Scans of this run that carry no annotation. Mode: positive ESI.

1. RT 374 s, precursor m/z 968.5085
mz,intensity
133.060,5
141.016,2
171.114,2
177.034,2
177.059,3
201.112,2
205.080,2
267.234,2
334.123,2
347.196,2
368.264,3
369.280,4
374.207,3
398.196,2
411.217,2
413.275,2
477.276,2
479.297,2
521.240,2
549.233,2
549.273,5
571.244,2
572.809,2
585.330,2
650.288,3
657.320,2
681.400,2
689.376,2
790.504,2
871.462,3
874.492,2
924.496,8
925.479,5
966.490,3
966.602,2
968.509,100

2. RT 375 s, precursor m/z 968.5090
mz,intensity
133.061,2
160.041,1
177.058,1
184.072,1
279.233,1
299.144,1
313.270,2
335.249,1
351.287,1
368.282,3
385.346,1
393.257,2
398.201,1
494.319,1
495.325,1
516.310,1
521.268,1
549.262,4
550.269,1
555.267,2
556.259,2
583.249,3
584.250,1
593.288,1
595.279,2
596.289,2
853.447,3
854.465,2
871.468,2
872.459,2
924.485,10
925.489,6
926.457,1
926.498,1
966.497,2
968.510,100

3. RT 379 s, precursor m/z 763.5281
mz,intensity
163.040,3
293.210,6
391.248,20
392.247,5
393.260,100
394.262,16
587.426,3
763.517,6

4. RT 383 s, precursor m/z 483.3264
mz,intensity
104.107,26
105.111,3
125.001,10
184.073,100
185.073,5
258.107,3
299.252,3
308.293,22
309.296,18

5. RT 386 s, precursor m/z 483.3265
mz,intensity
101.063,5
121.090,6
123.119,7
131.080,5
137.103,5
137.130,8
147.118,4
149.131,5
173.124,6
175.148,6
184.073,100
185.059,5
186.077,5
189.124,5
244.213,5
255.207,5
266.196,5
284.111,5
294.278,5
299.239,9
308.257,8
308.288,35
309.303,34
311.303,5
359.264,5
372.130,5

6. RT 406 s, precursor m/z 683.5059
mz,intensity
106.068,1
117.051,1
136.088,1
137.133,1
147.109,1
152.081,1
179.117,1
193.121,1
211.098,1
243.201,1
298.243,1
301.180,1
303.251,1
312.226,1
312.263,1
331.192,1
389.202,1
391.299,1
393.263,1
481.249,1
496.335,1
537.852,1
567.320,1
665.383,1
681.485,1
683.506,100

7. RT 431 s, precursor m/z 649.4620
mz,intensity
97.067,5
120.081,6
122.100,5
123.049,5
130.064,6
131.087,5
143.083,5
151.078,5
186.146,5
189.060,6
195.060,5
199.020,8
235.128,6
248.096,5
255.211,7
261.141,5
279.115,7
280.241,5
289.175,5
317.209,7
331.177,6
333.259,6
334.218,6
335.224,6
337.234,8
371.773,5
438.183,5
470.334,11
471.330,7
497.301,6
537.293,6
622.035,9
630.390,8
647.420,5
649.462,100

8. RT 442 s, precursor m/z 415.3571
mz,intensity
96.076,3
123.081,3
151.076,100
152.082,13
173.093,4
176.082,6
177.099,4
191.106,28
205.128,5
354.296,4

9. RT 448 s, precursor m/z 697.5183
mz,intensity
189.126,5
205.178,5
250.245,5
299.200,5
307.260,7
307.280,8
346.274,8
383.206,5
546.356,5
663.520,5
695.441,7
695.525,9
697.524,100

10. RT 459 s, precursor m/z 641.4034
mz,intensity
86.097,5
124.111,4
135.117,4
151.109,4
163.067,4
165.093,66
166.099,4
173.121,4
205.121,6
217.036,5
233.230,5
291.194,4
331.219,6
333.240,100
334.245,14
465.373,24
466.376,11
467.391,4
469.361,6
473.295,4
507.233,4
554.335,5

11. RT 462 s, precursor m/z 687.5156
mz,intensity
125.097,3
191.115,5
197.125,3
310.180,3
333.240,100
334.243,23
335.241,3
377.266,59
378.263,13
685.515,4

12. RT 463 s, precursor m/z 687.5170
mz,intensity
196.101,3
213.122,6
277.214,3
331.230,4
332.090,4
333.239,100
334.242,20
377.266,61
378.267,5
684.504,4
685.514,3

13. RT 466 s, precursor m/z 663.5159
mz,intensity
162.912,3
173.130,3
199.115,4
309.242,23
310.241,4
333.202,3
377.267,100
378.269,18
406.266,4
660.456,4
661.420,3

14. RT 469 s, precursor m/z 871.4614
mz,intensity
162.906,17
263.149,5
338.276,5
351.232,5
377.266,100
378.119,4
378.267,16
379.278,7
393.200,4
405.184,4
468.292,6
515.329,5
519.337,9
723.541,4

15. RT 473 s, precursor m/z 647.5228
mz,intensity
109.102,3
135.120,3
199.017,7
279.233,4
331.223,6
332.225,7
333.244,6
335.254,100
336.259,27
337.265,5
471.381,23
472.346,5
472.383,9
473.386,4
645.434,4

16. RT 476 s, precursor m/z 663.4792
mz,intensity
173.131,9
174.057,7
185.132,5
201.128,6
213.028,5
229.157,22
297.226,7
337.239,9
347.203,7
349.232,10
349.317,7
351.254,6
363.167,5
377.140,5
379.087,7
435.280,5
623.369,6
661.366,9
661.470,8
663.478,100

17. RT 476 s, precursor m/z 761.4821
mz,intensity
111.114,3
133.085,3
184.072,7
185.081,3
204.089,3
209.119,3
263.138,3
273.183,3
276.203,3
277.160,3
285.123,3
286.108,3
395.330,3
591.361,4
664.425,7
665.441,3
706.528,5
743.489,4
744.442,3
761.483,100

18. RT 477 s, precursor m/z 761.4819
mz,intensity
184.074,9
239.119,2
336.266,2
358.276,2
388.260,2
389.211,3
398.206,2
453.270,2
459.389,2
468.265,2
523.310,2
536.421,2
585.377,2
617.349,2
643.458,2
664.429,7
665.431,5
717.459,10
744.427,2
759.603,2
761.480,100

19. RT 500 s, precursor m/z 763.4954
mz,intensity
133.087,6
142.927,3
184.072,4
222.088,3
254.161,3
257.189,3
277.181,3
293.052,3
320.107,3
347.183,3
362.093,3
373.347,3
375.219,3
377.265,3
388.315,3
399.127,4
405.297,3
476.215,3
479.333,3
481.316,3
503.343,3
641.479,4
649.439,3
666.458,3
760.052,3
760.460,5
761.481,7
763.495,100

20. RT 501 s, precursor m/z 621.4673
mz,intensity
125.991,10
185.140,7
208.964,11
230.196,10
248.976,14
267.945,10
271.085,8
287.951,16
290.167,7
291.937,8
307.220,11
320.192,8
321.237,9
331.952,28
337.233,31
338.240,18
351.953,10
353.957,15
373.968,10
393.963,15
413.977,17
415.971,11
416.918,8
416.973,14
455.987,14
457.989,10
475.987,39
477.990,34
539.868,7
540.010,100
541.007,14
558.017,35
559.020,9
602.031,11
619.440,9
621.462,56

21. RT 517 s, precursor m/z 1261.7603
mz,intensity
204.059,5
204.092,11
366.138,100
367.148,10
368.142,6
572.520,6
573.533,4
599.492,4

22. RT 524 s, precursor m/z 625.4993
mz,intensity
83.044,4
125.132,4
149.094,3
161.132,3
177.055,11
179.072,4
194.068,3
222.061,4
279.228,6
280.235,5
289.937,4
291.930,3
311.956,3
393.972,6
413.975,4
415.971,8
455.993,6
475.987,8
477.953,3
477.995,8
540.003,16
541.015,5
541.997,4
558.018,4
559.020,3
622.032,100
622.490,4
622.944,4
623.031,32
623.415,5
623.992,4

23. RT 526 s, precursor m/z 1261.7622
mz,intensity
186.078,5
204.088,16
366.141,100
367.138,14

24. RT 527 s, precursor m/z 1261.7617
mz,intensity
186.076,6
204.084,12
366.140,100
367.140,15
368.147,4

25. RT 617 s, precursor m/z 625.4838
mz,intensity
457.965,3
475.997,5
540.003,16
541.006,6
558.012,4
622.030,100
622.938,3
623.042,21

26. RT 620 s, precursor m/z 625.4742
mz,intensity
87.042,3
125.993,4
289.949,5
331.951,4
334.941,3
352.947,3
393.966,8
415.978,3
455.977,4
476.002,5
476.989,3
477.982,7
539.997,15
541.002,5
622.028,100
623.029,34
625.465,3

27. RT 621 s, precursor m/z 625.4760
mz,intensity
125.991,4
274.931,4
373.948,4
393.967,5
455.995,6
477.978,6
478.988,3
540.003,13
541.005,6
558.021,4
559.016,5
622.029,100
623.028,20
623.467,4

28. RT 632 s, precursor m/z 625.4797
mz,intensity
110.000,5
176.066,6
181.074,5
181.112,6
189.097,5
219.050,5
235.210,6
245.935,9
285.953,12
329.960,7
372.963,6
458.179,6
477.977,6
540.008,19
541.014,6
621.829,5
622.029,100
623.029,42

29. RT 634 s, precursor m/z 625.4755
mz,intensity
121.098,6
131.993,6
139.152,6
219.135,13
315.149,7
336.217,6
373.973,8
393.970,9
394.839,5
455.985,11
477.990,21
540.004,28
558.011,6
559.099,6
622.032,100
622.860,6
622.951,6
623.034,53
625.478,8

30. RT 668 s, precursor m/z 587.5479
mz,intensity
80.946,14
82.945,11
90.980,16
108.948,5
119.083,5
131.083,6
132.989,15
134.022,6
134.999,11
137.063,6
139.973,5
151.021,6
158.971,9
165.933,5
175.034,8
176.064,16
186.996,6
189.052,8
190.921,6
198.861,10
198.988,7
200.941,12
206.891,11
208.890,6
216.920,39
218.922,8
226.948,27
231.094,5
235.024,5
244.971,6
322.980,7
323.158,6
352.876,5
393.264,5
585.528,12
587.550,100

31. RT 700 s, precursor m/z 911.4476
mz,intensity
90.977,5
124.092,9
158.967,17
159.969,6
226.889,5
226.950,100
228.956,5
248.167,8
294.934,13
298.963,6
336.985,5
362.922,5
368.992,6
639.492,7
640.969,5

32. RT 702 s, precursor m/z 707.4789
mz,intensity
90.976,4
135.007,5
216.919,5
302.222,5
337.274,10
359.222,5
359.259,6
495.267,10
496.279,7
551.331,7
552.329,5
607.380,8
608.384,4
639.418,9
639.493,100
640.502,46
641.497,8
663.300,6
664.465,6

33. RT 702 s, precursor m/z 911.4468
mz,intensity
124.083,11
125.081,7
158.964,11
161.018,5
176.065,6
226.952,100
227.952,13
247.120,6
247.167,22
294.917,6
294.939,14
609.947,6

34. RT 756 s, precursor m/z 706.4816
mz,intensity
99.078,6
117.091,8
190.018,5
215.147,5
226.957,13
273.187,6
276.953,7
293.685,5
301.018,6
331.726,5
376.972,6
380.241,8
500.954,6
567.252,8
641.513,100
642.533,15
703.444,6
704.460,8

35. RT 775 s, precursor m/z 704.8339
mz,intensity
115.076,28
117.093,32
157.103,24
175.128,42
186.122,82
195.151,22
197.116,22
215.153,27
226.950,91
233.170,43
244.163,46
255.162,25
273.191,24
291.223,33
302.208,32
313.200,39
331.223,23
362.929,70
364.922,24
371.248,22
380.246,44
380.744,23
409.275,31
409.764,37
430.911,95
438.287,100
438.788,26
447.305,28
467.298,32
496.333,59
516.852,24
525.346,47
563.377,37
621.411,50
622.415,25
679.447,23

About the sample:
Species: Mus musculus
MS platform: maXis
Preparation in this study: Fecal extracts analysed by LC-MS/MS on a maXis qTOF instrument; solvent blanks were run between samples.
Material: feces
Method: maXis qTOF, LC-MS/MS
Treatment: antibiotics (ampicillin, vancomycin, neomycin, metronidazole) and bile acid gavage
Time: week 1
Project: Antibiotic Mice Gavage Fecal Longitudinal Study
Accession: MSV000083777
